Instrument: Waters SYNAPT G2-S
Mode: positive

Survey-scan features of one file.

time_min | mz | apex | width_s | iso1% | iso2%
10.50 | 187.145 | 2.5e2 | 28 | - | -
10.50 | 232.168 | 2.4e2 | 20 | - | -
10.50 | 592.812 | 2.3e2 | 52 | - | -
10.56 | 233.078 | 9.4e2 | 229 | - | -
10.56 | 705.507 | 6.8e2 | 36 | - | -
10.56 | 329.192 | 4.7e2 | 76 | - | -
10.56 | 231.118 | 4.4e2 | 32 | - | -
10.56 | 318.124 | 4.1e2 | 157 | - | -
10.56 | 588.804 | 3.3e2 | 35 | - | -
10.56 | 191.029 | 3.1e2 | 25 | - | -
10.56 | 642.816 | 3.0e2 | 88 | - | -
10.56 | 161.019 | 2.4e2 | 45 | - | -
10.56 | 400.218 | 2.3e2 | 28 | - | -
10.64 | 230.248 | 1.3e3 | 105 | - | -
10.64 | 271.186 | 9.1e2 | 28 | - | -
10.64 | 216.127 | 6.3e2 | 125 | - | -
10.64 | 248.871 | 6.3e2 | 40 | - | -
10.64 | 734.805 | 5.6e2 | 40 | - | -
10.64 | 572.831 | 5.1e2 | 56 | - | -
10.64 | 360.362 | 4.9e2 | 200 | - | -
10.64 | 138.092 | 4.7e2 | 61 | - | -
10.64 | 231.251 | 4.4e2 | 28 | - | -
10.64 | 540.798 | 3.5e2 | 76 | - | -
10.70 | 361.146 | 1.3e3 | 249 | 33 | -
10.70 | 258.278 | 7.3e2 | 20 | - | -
10.70 | 273.131 | 3.7e2 | 134 | - | -
10.70 | 621.372 | 3.5e2 | 23 | - | -
10.70 | 127.087 | 3.3e2 | 45 | - | -
10.70 | 557.092 | 3.3e2 | 60 | - | -
10.70 | 258.138 | 2.9e2 | 32 | - | -
10.70 | 214.113 | 2.8e2 | 45 | - | -
10.70 | 100.076 | 2.7e2 | 32 | - | -
10.70 | 454.830 | 2.6e2 | 23 | - | -
10.70 | 221.116 | 2.6e2 | 53 | - | -
10.70 | 272.153 | 1.8e2 | 20 | - | -
10.78 | 553.380 | 2.3e3 | 16 | 58 | -
10.78 | 561.366 | 7.9e2 | 16 | - | -
10.78 | 280.097 | 4.5e2 | 164 | - | -
10.78 | 274.096 | 2.9e2 | 45 | - | -
10.78 | 136.076 | 2.5e2 | 25 | - | -
10.78 | 437.207 | 2.5e2 | 28 | - | -
10.78 | 271.116 | 2.4e2 | 20 | - | -
10.84 | 301.162 | 9.8e2 | 71 | - | -
10.84 | 666.822 | 8.5e2 | 33 | - | -
10.84 | 176.118 | 6.2e2 | 169 | - | -
10.84 | 373.219 | 5.4e2 | 141 | - | -
10.84 | 702.859 | 4.7e2 | 113 | - | -
10.84 | 130.160 | 3.4e2 | 68 | - | -
10.84 | 338.107 | 2.6e2 | 28 | - | -
10.84 | 506.847 | 2.3e2 | 48 | - | -
10.92 | 498.900 | 7.1e2 | 124 | - | -
10.92 | 598.832 | 7.0e2 | 48 | - | -
10.92 | 802.789 | 5.4e2 | 23 | - | -
10.92 | 201.111 | 5.2e2 | 68 | - | -
10.92 | 303.104 | 4.8e2 | 250 | - | -
10.92 | 846.694 | 3.7e2 | 32 | - | -
10.92 | 658.791 | 3.2e2 | 36 | - | -
10.92 | 677.471 | 2.7e2 | 56 | - | -
10.97 | 718.834 | 7.5e2 | 104 | - | -
10.97 | 289.126 | 7.2e2 | 84 | - | -
10.97 | 427.210 | 3.1e2 | 23 | - | -
10.97 | 192.113 | 3.0e2 | 36 | - | -
10.97 | 165.103 | 3.0e2 | 100 | - | -
10.97 | 155.118 | 2.6e2 | 56 | - | -
10.97 | 448.884 | 2.5e2 | 36 | - | -
10.97 | 144.928 | 2.1e2 | 23 | - | -
11.03 | 582.399 | 2.2e3 | 20 | - | -
11.03 | 405.172 | 8.4e2 | 242 | - | -
11.03 | 580.425 | 7.8e2 | 15 | - | -
11.03 | 191.129 | 5.3e2 | 184 | - | -
11.03 | 325.273 | 4.7e2 | 63 | - | -
11.03 | 831.676 | 4.6e2 | 48 | - | -
11.03 | 125.072 | 4.5e2 | 88 | - | -
11.03 | 126.090 | 3.3e2 | 36 | - | -
11.03 | 770.846 | 3.2e2 | 129 | - | -
11.03 | 572.836 | 3.0e2 | 33 | - | -
11.03 | 175.098 | 2.7e2 | 28 | - | -
11.03 | 161.108 | 2.6e2 | 89 | - | -
11.03 | 166.085 | 2.5e2 | 32 | - | -
11.11 | 213.110 | 1.6e3 | 237 | - | -
11.11 | 458.273 | 1.1e3 | 28 | - | -
11.11 | 136.087 | 6.1e2 | 208 | - | -
11.11 | 178.134 | 5.2e2 | 88 | - | -
11.11 | 229.105 | 4.9e2 | 197 | - | -
11.11 | 286.950 | 3.7e2 | 132 | - | -
11.11 | 834.744 | 3.6e2 | 132 | - | -
11.11 | 192.175 | 2.6e2 | 36 | - | -
11.11 | 245.115 | 2.4e2 | 23 | - | -
11.11 | 126.066 | 2.3e2 | 28 | - | -
11.17 | 282.222 | 7.6e2 | 48 | - | -
11.17 | 614.809 | 4.5e2 | 104 | - | -
11.17 | 259.118 | 4.5e2 | 48 | - | -
11.17 | 421.146 | 4.4e2 | 193 | - | -
11.17 | 838.834 | 3.8e2 | 76 | - | -
11.17 | 299.146 | 3.3e2 | 43 | - | -
11.17 | 292.073 | 2.7e2 | 51 | - | -
11.17 | 457.348 | 2.3e2 | 25 | - | -
11.25 | 218.109 | 9.2e2 | 73 | - | -
11.25 | 504.844 | 4.8e2 | 92 | - | -
11.25 | 682.795 | 4.2e2 | 64 | - | -
